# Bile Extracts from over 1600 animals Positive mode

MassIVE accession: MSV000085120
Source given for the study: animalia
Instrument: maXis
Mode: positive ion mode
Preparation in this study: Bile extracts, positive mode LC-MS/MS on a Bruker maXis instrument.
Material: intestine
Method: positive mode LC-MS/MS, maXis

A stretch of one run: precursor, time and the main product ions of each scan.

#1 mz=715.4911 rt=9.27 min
LARGE (over 20%) | 335.181,715.489
SMALL (up to 20%) | 147.118,175.148,184.072,196.073,294.175,295.189,312.195,317.160,332.185,333.156,334.158,334.200,336.185,344.183,344.211,345.215,361.237,363.303,369.236,381.315,497.281,698.544,712.480,712.542,713.481,713.539

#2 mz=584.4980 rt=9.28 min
LARGE (over 20%) | 381.313,584.497
SMALL (up to 20%) | 111.118,131.085,135.117,147.116,190.131,251.170,271.200,381.205,382.267,382.311,383.318,582.475,582.594

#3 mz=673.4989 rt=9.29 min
LARGE (over 20%) | 673.497
SMALL (up to 20%) | 135.123,184.074,278.186,290.250,291.226,293.125,303.232,304.231,307.117,307.230,308.223,319.187,343.227,351.280,369.243,371.237,372.248,383.331,605.458,629.351,630.368,639.472,670.505,670.636,671.500,671.572,671.644

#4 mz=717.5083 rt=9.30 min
LARGE (over 20%) | 335.180,715.500,717.506
SMALL (up to 20%) | 147.119,159.118,161.132,184.073,196.074,319.191,333.162,333.240,334.200,336.186,337.193,349.193,361.226,379.297,383.334,387.250,388.255,389.258,497.275,584.438,584.503,585.508,714.523,714.607,715.614

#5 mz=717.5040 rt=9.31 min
LARGE (over 20%) | 335.181,715.494,717.510
SMALL (up to 20%) | 161.132,184.071,196.070,318.172,333.122,333.163,333.222,333.242,336.183,349.201,367.280,383.325,387.247,497.271,584.498,714.500,714.551,714.603

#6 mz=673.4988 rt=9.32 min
LARGE (over 20%) | 184.071,671.496,673.496
SMALL (up to 20%) | 147.114,149.131,276.189,278.190,292.222,293.136,296.196,305.132,307.239,309.220,319.141,319.189,350.287,363.280,383.308,437.305,479.179,607.438,640.439,640.483,642.525,643.550,657.502,670.511,671.594

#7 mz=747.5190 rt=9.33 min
LARGE (over 20%) | 349.197,365.191,745.501,747.513
SMALL (up to 20%) | 159.117,184.074,303.216,335.180,350.203,351.200,361.236,362.195,363.180,364.210,366.189,369.349,379.145,379.173,381.303,383.326,566.487,567.505,690.481,743.515,743.569,744.519,744.580,745.360

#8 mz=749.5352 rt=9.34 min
LARGE (over 20%) | 349.196,365.192,746.518,747.511,749.530
SMALL (up to 20%) | 147.117,159.117,161.132,184.072,335.175,348.225,349.248,350.167,350.200,350.272,364.206,366.199,367.335,369.350,379.174,381.314,383.324,566.488,718.605,731.516,745.497,746.361,746.654

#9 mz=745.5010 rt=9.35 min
LARGE (over 20%) | 349.196,365.191,743.532,745.504
SMALL (up to 20%) | 331.261,335.166,349.281,350.195,361.233,362.239,363.184,363.231,364.197,365.312,379.161,379.181,379.288,380.177,381.305,383.329,389.273,419.292,566.465,566.492,741.481,741.554,742.559,743.421

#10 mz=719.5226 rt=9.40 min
LARGE (over 20%) | 335.181,719.518
SMALL (up to 20%) | 336.183,349.198,367.335,716.524,717.508

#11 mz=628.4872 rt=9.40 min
LARGE (over 20%) | 560.502,561.504
SMALL (up to 20%) | 562.506,625.441,625.483,626.447,626.506

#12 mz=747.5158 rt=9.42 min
LARGE (over 20%) | 365.192,747.516
SMALL (up to 20%) | 147.116,161.131,255.204,309.158,335.186,349.198,349.272,350.202,361.232,362.202,362.241,364.198,366.192,379.292,381.187,381.277,381.313,566.500,609.480,690.492,743.502,743.564,744.403,744.466,744.562,745.514

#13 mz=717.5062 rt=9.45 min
LARGE (over 20%) | 335.180,717.505
SMALL (up to 20%) | 336.185,337.185,349.198,350.198,383.332,714.502,714.574,715.505,715.617

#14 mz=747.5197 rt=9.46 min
LARGE (over 20%) | 349.196,365.193,747.523
SMALL (up to 20%) | 255.208,309.166,335.175,350.208,361.149,361.174,361.224,362.180,363.170,365.141,366.197,379.167,381.190,381.315,566.480,743.522,743.564,744.509,744.550,744.589,745.445,745.510,745.559,745.607,745.648

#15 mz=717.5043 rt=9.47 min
LARGE (over 20%) | 335.179,717.504
SMALL (up to 20%) | 336.185,349.169,349.195,714.517,714.547,715.496,715.606

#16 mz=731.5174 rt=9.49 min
LARGE (over 20%) | 349.196,729.501,731.519
SMALL (up to 20%) | 184.072,335.181,348.216,350.196,351.203,361.232,369.321,369.352,598.518,599.524,728.526,728.610,729.623

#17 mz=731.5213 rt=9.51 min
LARGE (over 20%) | 349.196,729.512,731.522
SMALL (up to 20%) | 184.072,316.185,317.172,319.193,335.178,347.159,348.218,350.201,351.190,361.233,362.234,363.145,365.289,369.354,389.268,598.514,599.524,701.603,728.495,728.558,728.617,729.608

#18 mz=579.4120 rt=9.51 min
LARGE (over 20%) | 211.059,211.093
SMALL (up to 20%) | 212.057,212.094,213.112,257.226

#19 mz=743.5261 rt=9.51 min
LARGE (over 20%) | 349.195,361.231,379.171,607.468,741.543,743.528
SMALL (up to 20%) | 147.117,213.168,335.172,350.194,357.163,361.141,361.167,362.202,362.232,363.298,367.337,369.337,373.117,377.250,383.332,389.263,608.464,609.484,740.460,740.512,740.609,741.596

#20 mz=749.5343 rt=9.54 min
LARGE (over 20%) | 349.198,361.161,365.193,379.170,747.518,747.645,749.532
SMALL (up to 20%) | 161.135,349.145,350.201,362.161,364.207,366.195,367.198,367.338,369.349,379.286,380.173,383.243,566.482,567.485,716.588,717.594,745.537,746.524,746.544,746.628,747.351

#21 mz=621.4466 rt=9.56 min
LARGE (over 20%) | 239.123,621.446
SMALL (up to 20%) | 135.112,193.158,236.233,237.107,238.141,240.128,250.105,253.068,253.102,255.083,255.121,256.131,365.201,393.939,405.309,413.960,455.993,475.993,477.993,540.004,541.014,558.010,562.520,618.443,619.445,619.524

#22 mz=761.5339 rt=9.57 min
LARGE (over 20%) | 349.197,391.210,759.554,761.539
SMALL (up to 20%) | 145.094,161.130,184.077,225.107,349.141,350.201,361.236,362.213,365.189,367.326,369.353,377.232,378.218,379.178,379.209,383.323,391.253,393.220,393.314,729.627,732.609,757.572,758.560,758.663

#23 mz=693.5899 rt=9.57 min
LARGE (over 20%) | 184.071,293.219,325.246,383.330,384.336,690.600,691.540,693.595
SMALL (up to 20%) | 121.100,147.113,161.133,275.193,291.203,294.227,322.251,323.239,325.175,326.248,369.344,370.349,560.499,623.466,628.537,661.562,662.565,690.513,691.441,691.479

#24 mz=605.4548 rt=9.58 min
LARGE (over 20%) | 239.124,605.452
SMALL (up to 20%) | 121.098,164.918,221.116,223.087,223.127,224.136,225.075,225.108,225.141,236.231,237.072,237.103,239.095,240.093,240.122,241.097,365.198,405.312,602.435,602.490,602.535,602.610,603.395,603.448,603.485,603.530

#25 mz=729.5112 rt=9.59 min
LARGE (over 20%) | 349.197,729.510
SMALL (up to 20%) | 184.074,335.179,348.219,350.202,361.237,542.490,543.489,666.482,667.490,726.552,727.505,727.570

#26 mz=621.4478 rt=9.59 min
LARGE (over 20%) | 239.123,253.106,255.122,540.010,619.472,621.448
SMALL (up to 20%) | 125.994,183.064,237.105,238.149,240.129,250.098,251.089,253.073,255.086,269.934,331.959,365.204,393.977,415.962,455.988,475.998,477.957,477.989,541.006,558.023,618.504,619.543

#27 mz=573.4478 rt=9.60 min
LARGE (over 20%) | 111.120,114.054,135.112,149.124,157.103,164.146,193.084,200.143,203.035,205.045,207.062,207.103,215.182,237.139,252.865,257.216,270.160,272.094,274.254,284.290,536.374,540.472,570.498,571.392,571.435,571.464,571.515,571.589

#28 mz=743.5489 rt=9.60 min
LARGE (over 20%) | 349.197,361.234,741.523,743.544
SMALL (up to 20%) | 147.120,339.153,348.214,350.202,357.167,358.170,362.236,363.169,363.249,367.337,369.240,369.335,379.176,415.280,416.267,605.442,605.468,607.460,723.496,724.488,740.516,740.552,740.636,741.648

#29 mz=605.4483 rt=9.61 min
LARGE (over 20%) | 239.124,605.454
SMALL (up to 20%) | 164.918,219.087,221.114,223.126,224.132,225.101,225.143,235.100,237.072,238.109,240.094,240.125,241.143,284.262,383.316,405.305,567.450,567.495,602.482,602.542,602.599,602.642,603.377,603.426,603.475,603.535

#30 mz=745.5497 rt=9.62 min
LARGE (over 20%) | 349.195,361.231,362.239,379.165,742.532,743.555,745.545
SMALL (up to 20%) | 147.117,161.135,316.182,348.216,350.200,362.191,363.228,364.209,365.187,367.322,369.346,379.292,415.286,607.470,716.588,717.597,727.495,728.497,741.534,742.399,742.638
